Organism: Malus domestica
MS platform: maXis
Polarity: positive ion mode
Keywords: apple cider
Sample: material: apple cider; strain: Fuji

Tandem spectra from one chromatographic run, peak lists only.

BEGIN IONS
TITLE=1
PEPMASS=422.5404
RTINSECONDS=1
131.003 100
149.013 76
167.023 48
288.938 10
100.992 9
98.976 9
112.990 9
153.005 9
415.977 8
377.019 8
END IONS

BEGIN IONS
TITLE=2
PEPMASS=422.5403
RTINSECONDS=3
149.012 100
131.002 83
167.023 39
112.991 19
223.054 9
END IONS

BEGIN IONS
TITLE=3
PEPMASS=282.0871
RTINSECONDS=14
173.030 100
194.072 76
223.067 73
161.030 68
143.019 47
241.078 46
185.031 46
155.019 44
127.039 43
148.047 36
157.035 35
163.054 32
203.040 30
119.019 28
192.056 27
205.057 25
145.035 23
85.028 23
193.062 23
167.019 22
175.045 22
131.020 21
END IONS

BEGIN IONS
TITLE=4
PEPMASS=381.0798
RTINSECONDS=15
203.053 100
201.052 51
381.079 37
202.060 30
200.045 25
156.037 17
205.069 13
192.049 11
155.029 9
171.042 9
191.039 8
164.034 6
162.036 5
150.037 5
173.030 5
146.024 5
239.041 4
204.054 4
182.031 4
170.035 4
201.014 4
129.034 4
END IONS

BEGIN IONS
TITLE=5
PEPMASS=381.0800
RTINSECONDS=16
203.053 100
201.053 52
202.060 40
381.081 34
200.045 33
156.037 16
205.067 13
155.030 12
192.049 12
171.042 10
191.040 9
138.038 5
162.036 5
165.041 5
239.043 5
170.034 4
146.024 4
119.019 4
149.028 4
219.022 4
204.056 4
209.049 4
END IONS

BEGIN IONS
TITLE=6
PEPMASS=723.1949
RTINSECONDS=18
381.080 100
382.083 14
383.085 11
END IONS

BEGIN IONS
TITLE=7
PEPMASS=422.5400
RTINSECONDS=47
149.013 100
131.003 70
167.023 39
234.990 18
393.971 15
209.045 13
END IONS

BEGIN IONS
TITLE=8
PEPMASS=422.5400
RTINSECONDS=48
149.013 100
131.001 56
167.024 47
277.057 16
END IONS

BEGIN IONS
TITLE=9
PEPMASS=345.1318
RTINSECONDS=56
345.131 100
284.114 51
302.125 46
327.120 42
259.121 33
132.045 28
185.116 18
194.066 14
303.130 13
134.061 12
151.063 10
257.106 10
189.006 8
242.094 8
328.120 8
277.135 7
285.117 7
171.001 6
195.070 6
131.001 6
98.979 5
232.108 4
END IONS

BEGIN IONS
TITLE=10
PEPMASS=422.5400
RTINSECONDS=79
149.013 100
131.002 73
167.023 40
100.989 16
116.986 14
265.057 13
172.033 12
189.010 12
393.972 12
END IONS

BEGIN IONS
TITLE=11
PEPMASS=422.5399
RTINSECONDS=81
131.002 100
149.013 90
167.024 56
295.065 15
134.997 12
END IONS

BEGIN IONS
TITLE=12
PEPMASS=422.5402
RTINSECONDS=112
149.013 100
131.003 93
167.023 42
295.061 32
249.074 21
112.991 21
221.031 14
393.969 13
296.068 13
331.951 13
413.972 12
119.001 11
END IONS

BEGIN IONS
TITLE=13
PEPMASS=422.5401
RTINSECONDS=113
149.013 100
131.002 76
167.023 56
249.071 25
98.974 13
413.975 12
249.026 11
269.087 11
END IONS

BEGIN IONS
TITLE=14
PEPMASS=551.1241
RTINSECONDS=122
163.040 100
429.071 14
411.061 14
164.042 9
273.029 7
145.029 5
135.045 5
393.050 4
249.029 3
405.073 3
447.082 3
231.017 3
430.074 3
255.020 2
END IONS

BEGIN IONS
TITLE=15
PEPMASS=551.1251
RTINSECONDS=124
163.040 100
429.071 13
411.061 12
164.043 11
273.030 7
145.029 6
135.044 5
249.030 4
393.050 4
405.070 4
231.019 4
374.075 3
430.072 3
387.060 2
447.079 2
END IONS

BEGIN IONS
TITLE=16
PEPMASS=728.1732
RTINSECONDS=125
377.085 100
163.040 70
378.088 12
374.077 11
355.103 9
164.043 8
585.114 6
429.072 4
411.061 3
375.128 3
215.053 2
551.124 2
359.072 2
END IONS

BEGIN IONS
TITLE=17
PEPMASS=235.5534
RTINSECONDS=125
163.041 100
135.045 46
145.027 30
143.003 20
89.039 19
117.033 19
185.013 15
124.992 13
203.023 13
231.020 11
164.043 11
161.012 9
136.056 8
164.982 8
167.005 7
187.032 7
189.005 6
177.047 6
213.011 5
95.051 5
107.050 5
211.032 4
END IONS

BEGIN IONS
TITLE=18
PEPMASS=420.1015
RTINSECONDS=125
163.039 100
273.029 13
135.044 10
164.042 9
411.060 8
145.030 8
231.017 6
249.028 5
255.016 5
203.023 4
237.009 4
267.038 4
393.051 3
369.049 3
117.035 3
405.069 3
213.006 2
412.063 2
161.013 2
341.053 2
323.044 2
185.013 2
END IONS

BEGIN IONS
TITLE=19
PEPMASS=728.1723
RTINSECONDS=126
377.085 100
163.040 80
378.089 14
374.078 10
164.043 9
355.104 8
585.114 6
429.071 5
411.062 4
375.127 3
551.124 3
215.052 3
567.102 2
END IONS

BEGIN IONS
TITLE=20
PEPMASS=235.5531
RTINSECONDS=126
163.039 100
135.044 48
161.010 19
143.002 16
231.018 13
124.991 12
89.037 11
136.064 11
164.043 10
170.997 10
117.036 10
169.018 10
189.008 10
145.028 9
107.049 7
164.986 6
179.021 6
203.022 6
185.014 5
167.003 5
END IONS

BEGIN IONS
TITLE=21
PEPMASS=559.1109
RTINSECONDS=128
163.040 100
377.086 31
409.020 18
164.045 12
378.992 7
378.093 6
145.029 5
302.995 4
330.993 4
135.046 4
252.981 4
391.013 4
407.035 3
410.019 3
427.035 3
363.018 3
205.068 3
203.053 2
411.022 2
373.005 2
END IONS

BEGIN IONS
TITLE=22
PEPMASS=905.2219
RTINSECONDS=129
163.040 100
374.078 59
551.126 42
747.146 27
551.627 25
585.112 15
164.042 8
552.128 8
748.150 8
375.080 6
567.100 5
429.074 5
411.064 4
383.081 4
586.117 4
552.629 4
749.147 3
405.073 2
END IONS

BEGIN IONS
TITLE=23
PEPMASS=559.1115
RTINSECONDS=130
163.040 100
377.085 40
409.020 16
164.044 8
135.044 7
378.085 5
391.012 5
145.029 4
378.999 4
203.052 3
117.034 2
205.068 2
410.027 2
361.000 2
346.990 2
END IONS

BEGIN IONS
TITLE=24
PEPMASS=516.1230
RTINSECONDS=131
163.040 100
411.059 20
429.077 13
273.029 9
85.030 7
412.068 6
255.015 5
135.046 5
393.054 5
341.056 5
164.046 5
145.028 5
323.049 5
405.072 4
END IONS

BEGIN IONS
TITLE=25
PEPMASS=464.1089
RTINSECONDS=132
163.040 100
135.044 11
145.030 10
305.068 9
429.069 7
249.032 6
164.044 6
END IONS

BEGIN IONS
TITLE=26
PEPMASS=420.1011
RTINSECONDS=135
163.039 100
131.003 41
149.014 40
167.024 29
164.044 22
273.030 18
231.018 18
135.044 17
145.029 17
295.059 14
98.976 12
291.040 11
250.053 11
269.080 10
393.044 9
411.060 9
323.053 9
117.035 8
297.072 8
237.013 7
279.064 7
185.010 7
END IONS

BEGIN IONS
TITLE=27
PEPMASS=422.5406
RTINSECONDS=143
149.013 100
131.003 62
167.025 36
91.053 24
147.045 17
105.072 13
165.090 12
119.002 11
119.084 11
295.063 11
107.051 11
269.085 10
351.955 10
150.015 10
319.000 10
END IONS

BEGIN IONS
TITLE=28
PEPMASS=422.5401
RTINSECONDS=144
149.013 100
167.023 82
131.002 79
112.992 29
291.943 17
413.976 14
331.960 14
98.978 13
150.015 13
END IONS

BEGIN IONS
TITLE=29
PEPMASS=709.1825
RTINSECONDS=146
295.061 100
547.129 77
709.179 48
548.130 30
296.065 29
313.072 14
269.082 12
549.125 9
341.070 6
323.055 4
547.052 4
314.077 4
251.078 3
515.118 3
147.045 3
297.064 2
95.051 2
203.039 2
END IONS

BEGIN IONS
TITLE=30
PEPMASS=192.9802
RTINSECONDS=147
150.092 100
149.085 93
135.045 63
134.061 53
107.051 43
116.964 29
107.074 25
108.080 21
72.940 18
134.974 18
151.094 17
164.990 14
99.020 14
131.004 12
106.065 12
END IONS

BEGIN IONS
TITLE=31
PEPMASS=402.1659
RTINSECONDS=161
147.045 100
119.051 17
307.106 9
148.047 8
85.029 8
145.051 7
395.066 7
257.038 5
267.042 5
97.028 5
127.043 5
143.001 4
170.996 4
115.039 3
149.015 3
205.041 3
END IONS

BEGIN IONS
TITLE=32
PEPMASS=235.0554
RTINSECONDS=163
147.045 100
119.049 47
131.002 27
149.011 27
91.055 24
143.002 16
124.991 15
161.011 13
167.020 11
164.986 8
170.997 7
112.991 7
134.997 6
116.987 5
120.057 5
148.049 5
189.010 4
151.018 4
158.998 4
187.026 4
END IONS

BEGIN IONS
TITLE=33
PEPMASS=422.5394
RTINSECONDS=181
149.013 100
131.002 58
167.022 27
323.058 25
324.060 18
393.969 16
295.059 13
371.045 13
119.001 10
112.992 10
98.976 10
267.039 10
END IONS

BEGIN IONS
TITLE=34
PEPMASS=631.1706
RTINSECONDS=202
334.038 100
270.076 79
124.087 41
253.075 33
252.066 26
439.107 18
631.170 15
335.041 15
292.028 14
271.080 14
302.066 12
254.080 11
212.071 10
204.044 10
352.049 8
225.079 6
336.034 6
508.093 5
125.091 4
440.107 4
228.067 4
286.074 4
END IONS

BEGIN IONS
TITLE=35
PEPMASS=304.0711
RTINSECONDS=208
107.050 100
243.019 87
153.020 73
229.049 52
225.009 41
137.023 38
175.035 34
165.021 25
219.019 25
149.014 24
257.044 24
261.031 21
170.997 19
206.999 19
237.028 16
189.001 15
285.041 14
169.051 14
110.978 13
166.029 12
143.001 12
128.984 11
END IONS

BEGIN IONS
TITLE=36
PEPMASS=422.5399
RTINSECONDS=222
131.003 100
149.012 91
167.023 54
112.992 18
223.050 16
134.996 11
98.976 11
116.986 10
393.966 10
413.978 10
100.993 9
277.061 9
317.997 9
58.964 9
185.036 9
END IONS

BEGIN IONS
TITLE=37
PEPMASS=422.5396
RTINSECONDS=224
149.013 100
131.003 60
167.023 41
415.975 13
307.989 9
221.030 8
223.048 8
END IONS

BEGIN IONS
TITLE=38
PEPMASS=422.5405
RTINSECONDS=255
149.013 100
131.002 99
167.022 74
333.950 15
223.049 14
134.998 14
393.969 13
331.957 13
415.981 11
112.992 10
351.966 9
202.106 8
END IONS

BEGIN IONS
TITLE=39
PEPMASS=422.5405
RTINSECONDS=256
149.012 100
131.001 72
167.022 57
223.046 12
393.973 9
185.038 9
415.972 9
150.017 9
413.973 9
151.009 8
395.968 7
98.973 7
END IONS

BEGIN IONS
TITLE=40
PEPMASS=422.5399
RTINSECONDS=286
149.013 100
131.002 99
167.023 69
98.975 15
223.054 15
99.996 11
269.937 11
240.994 10
331.953 9
393.978 9
END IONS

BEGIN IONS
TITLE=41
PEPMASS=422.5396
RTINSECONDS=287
149.013 100
131.002 91
167.022 55
393.969 19
116.988 17
112.990 13
98.976 13
308.996 11
148.990 11
189.011 10
END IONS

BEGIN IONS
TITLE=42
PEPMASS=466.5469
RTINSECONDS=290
131.002 100
149.012 99
146.998 93
98.976 83
201.007 80
116.986 74
158.998 71
191.026 65
207.019 64
255.047 55
289.953 49
END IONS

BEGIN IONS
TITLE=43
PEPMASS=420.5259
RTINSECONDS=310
149.013 100
131.002 83
167.024 63
98.976 14
415.963 12
116.985 10
393.969 10
END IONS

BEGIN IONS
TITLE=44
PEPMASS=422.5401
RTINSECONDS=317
131.002 100
167.023 86
149.013 61
289.942 17
98.973 16
267.944 15
393.970 14
373.967 13
413.979 12
END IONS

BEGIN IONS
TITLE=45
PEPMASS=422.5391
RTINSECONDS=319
131.003 100
149.013 85
167.024 21
393.974 13
112.992 12
351.959 12
223.045 10
415.967 10
116.984 10
377.021 9
413.975 9
128.985 9
329.001 9
150.017 9
END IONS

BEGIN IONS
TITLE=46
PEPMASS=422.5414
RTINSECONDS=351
149.012 100
131.004 79
167.024 27
223.047 25
393.970 19
231.996 14
178.014 13
112.990 12
END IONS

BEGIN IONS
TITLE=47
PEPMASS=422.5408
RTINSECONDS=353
149.013 100
131.003 88
167.022 39
223.046 12
112.994 12
98.977 11
END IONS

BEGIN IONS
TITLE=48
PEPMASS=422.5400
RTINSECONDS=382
149.014 100
131.001 98
167.022 61
98.974 21
393.974 18
365.104 18
END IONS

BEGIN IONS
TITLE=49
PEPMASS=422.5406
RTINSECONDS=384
149.013 100
131.002 99
167.022 36
393.965 16
150.017 16
151.012 14
END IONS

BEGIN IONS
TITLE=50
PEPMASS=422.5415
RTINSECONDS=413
131.003 100
149.014 54
167.026 36
223.052 17
413.975 15
135.006 12
158.998 12
END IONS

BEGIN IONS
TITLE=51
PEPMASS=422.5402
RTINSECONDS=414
149.013 100
131.001 92
167.023 75
223.048 26
98.977 23
169.012 17
291.935 15
END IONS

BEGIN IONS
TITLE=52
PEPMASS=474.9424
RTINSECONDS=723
135.003 100
132.988 24
473.352 14
365.111 11
184.981 11
226.952 10
200.977 9
184.888 8
270.978 7
158.963 6
90.977 6
268.960 5
179.029 4
END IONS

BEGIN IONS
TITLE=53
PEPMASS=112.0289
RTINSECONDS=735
72.939 100
99.949 67
90.950 61
97.009 50
59.932 42
57.938 40
101.949 34
82.981 23
106.016 23
93.018 23
88.005 22
98.008 21
56.968 18
END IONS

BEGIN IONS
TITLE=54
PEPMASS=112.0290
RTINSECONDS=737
72.938 100
90.946 82
99.948 75
57.938 68
93.022 64
106.018 52
100.944 51
87.006 50
88.005 44
84.015 43
101.949 42
59.933 39
97.011 37
89.001 32
108.959 32
102.956 30
82.980 28
56.967 27
END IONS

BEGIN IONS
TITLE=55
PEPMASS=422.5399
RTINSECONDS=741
149.012 100
131.002 66
167.022 42
98.977 14
373.962 10
353.957 9
331.959 8
235.904 8
112.995 8
132.009 7
269.930 7
281.943 7
273.923 7
248.992 7
328.003 7
116.988 7
150.020 7
END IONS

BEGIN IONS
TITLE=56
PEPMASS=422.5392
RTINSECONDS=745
131.002 100
149.013 95
167.023 46
247.905 20
415.972 19
265.920 17
279.898 13
393.966 12
185.033 12
164.988 11
331.957 11
249.919 11
290.926 10
112.991 10
119.004 10
282.920 9
307.919 9
226.894 9
245.903 8
278.925 8
206.905 8
253.882 7
END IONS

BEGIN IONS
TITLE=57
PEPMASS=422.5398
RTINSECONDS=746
131.002 100
149.012 77
167.024 70
98.975 22
265.917 17
151.009 13
311.947 12
203.918 12
112.992 12
134.995 11
415.964 11
247.908 11
267.895 11
297.988 11
56.968 10
235.915 10
331.956 9
267.937 8
253.879 8
291.937 8
248.912 8
263.931 8
END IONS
